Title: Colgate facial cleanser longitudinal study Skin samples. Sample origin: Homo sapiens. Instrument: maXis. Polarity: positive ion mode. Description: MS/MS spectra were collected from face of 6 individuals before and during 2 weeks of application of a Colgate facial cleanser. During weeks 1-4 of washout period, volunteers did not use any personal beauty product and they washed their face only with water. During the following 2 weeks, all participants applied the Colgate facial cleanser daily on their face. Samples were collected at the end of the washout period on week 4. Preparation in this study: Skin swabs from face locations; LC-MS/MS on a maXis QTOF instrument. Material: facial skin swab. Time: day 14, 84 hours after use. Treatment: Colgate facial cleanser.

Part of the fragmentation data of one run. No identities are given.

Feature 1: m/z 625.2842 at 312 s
(155.094 12) (230.251 12) (290.928 15) (445.312 46) (446.311 23) (527.313 55) (545.327 37) (622.030 100) (623.032 60) (625.285 62)

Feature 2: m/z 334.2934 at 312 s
(125.099 100) (239.236 13) (271.097 68) (281.183 69) (300.187 62) (316.282 30)

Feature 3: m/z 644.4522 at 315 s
(143.037 31) (218.972 16) (225.018 18) (228.268 15) (230.243 100) (268.275 16) (269.264 17) (331.307 14) (349.107 13) (371.330 43)

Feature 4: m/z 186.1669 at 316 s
(100.079 19) (114.091 23) (115.088 17) (128.109 73) (142.123 100) (170.152 74) (172.116 13) (180.179 13) (182.148 19) (186.164 48)

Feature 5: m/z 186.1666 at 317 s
(107.074 23) (113.078 20) (128.104 100) (142.124 43) (154.126 18) (156.144 40) (161.121 27) (168.131 21) (170.152 35) (186.166 99)

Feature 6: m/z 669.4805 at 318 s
(245.154 12) (294.282 31) (312.292 14) (327.198 20) (330.304 100) (331.304 25) (345.204 31) (393.307 24) (394.305 17) (667.432 13)

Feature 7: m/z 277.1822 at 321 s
(81.071 47) (95.085 72) (109.104 45) (207.106 92) (221.117 100) (222.132 51) (225.116 46) (239.131 44) (253.150 65) (277.180 92)

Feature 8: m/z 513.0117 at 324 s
(206.981 100) (282.990 23) (284.990 6) (358.999 20) (360.995 10) (435.004 24) (436.017 6) (437.004 19) (439.003 5) (513.012 23)

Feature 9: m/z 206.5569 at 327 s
(105.034 100) (125.129 14) (150.984 14) (177.007 20) (179.003 14) (195.014 6) (197.015 14)

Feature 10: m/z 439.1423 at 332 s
(153.091 13) (179.001 11) (243.208 13) (333.172 11) (357.180 14) (359.188 100) (360.195 24) (405.169 10) (437.316 9) (439.147 27)

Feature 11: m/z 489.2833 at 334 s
(89.059 6) (133.089 6) (195.123 15) (349.293 100) (350.297 17) (429.264 4)

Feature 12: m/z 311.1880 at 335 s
(79.058 14) (99.037 10) (99.082 11) (144.001 9) (151.111 19) (268.262 100) (291.213 8) (293.207 12) (294.286 12) (295.228 8)

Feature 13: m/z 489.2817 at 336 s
(133.082 6) (195.122 12) (239.148 7) (349.292 100) (350.296 31) (410.342 5) (430.259 6)

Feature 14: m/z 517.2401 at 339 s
(133.089 10) (243.231 16) (283.174 18) (287.262 5) (437.345 100) (438.349 25) (439.348 5) (517.240 63)

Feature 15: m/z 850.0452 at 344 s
(227.928 6) (299.930 5) (543.957 8) (655.966 5) (675.986 15) (767.513 20) (768.505 6) (807.999 100) (809.002 16) (850.048 32)

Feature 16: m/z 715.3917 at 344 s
(291.206 4) (314.986 5) (359.176 9) (360.191 7) (381.165 25) (443.212 6) (635.430 100) (636.434 44) (637.449 7)

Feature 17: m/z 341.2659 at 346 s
(104.028 5) (115.094 5) (189.101 6) (238.044 5) (240.231 22) (303.232 5) (305.252 4) (307.279 4) (325.156 6) (341.266 100)

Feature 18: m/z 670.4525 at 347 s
(90.056 23) (125.064 44) (127.142 16) (163.101 15) (208.957 15) (267.141 16) (272.226 100) (273.225 30) (422.272 22) (557.318 15)

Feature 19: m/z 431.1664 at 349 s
(113.965 21) (131.977 25) (229.943 24) (252.936 26) (263.108 22) (287.170 100) (301.874 22) (405.141 24) (408.147 51) (426.154 32)

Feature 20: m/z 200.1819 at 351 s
(112.075 17) (128.106 60) (142.120 29) (156.136 15) (163.145 23) (168.141 17) (170.154 28) (181.156 53) (187.114 16) (200.181 100)

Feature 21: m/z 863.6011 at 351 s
(296.293 100) (297.297 17) (399.356 64) (400.357 17) (421.338 7) (863.601 8)

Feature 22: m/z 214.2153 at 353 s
(119.086 17) (214.216 100)

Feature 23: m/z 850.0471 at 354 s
(245.933 4) (299.922 4) (385.292 9) (543.967 4) (563.964 4) (675.984 11) (808.001 100) (808.997 13) (850.048 39)

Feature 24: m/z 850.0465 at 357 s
(429.311 7) (431.948 4) (525.238 8) (543.952 7) (563.972 6) (675.986 13) (808.000 100) (809.000 13) (850.045 35)

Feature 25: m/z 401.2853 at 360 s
(97.073 5) (177.037 5) (281.244 6) (282.249 5) (287.139 5) (296.293 100) (297.297 57) (396.156 4) (399.348 23) (401.284 16)

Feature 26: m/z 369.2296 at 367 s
(106.051 7) (107.070 100) (108.070 8) (187.026 22) (268.261 16) (281.250 13) (289.270 14) (290.274 8) (327.192 9) (367.145 25)

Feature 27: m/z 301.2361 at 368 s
(97.106 11) (107.085 18) (121.101 22) (135.117 16) (191.179 55) (209.191 100) (210.195 16) (227.201 43) (283.227 38) (301.239 52)

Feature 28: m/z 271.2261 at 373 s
(95.085 33) (111.081 17) (123.118 28) (207.209 45) (217.197 28) (235.205 100) (236.207 23) (253.218 40) (255.232 21) (271.229 52)

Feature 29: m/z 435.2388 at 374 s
(89.063 20) (133.083 30) (142.026 26) (178.119 21) (187.048 21) (193.018 22) (331.195 61) (355.285 100) (397.317 21) (411.154 21)

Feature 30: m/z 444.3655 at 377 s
(101.064 20) (160.094 28) (227.203 100) (228.210 48) (251.153 22) (301.178 20) (399.155 22) (417.162 32) (422.166 29) (444.372 75)
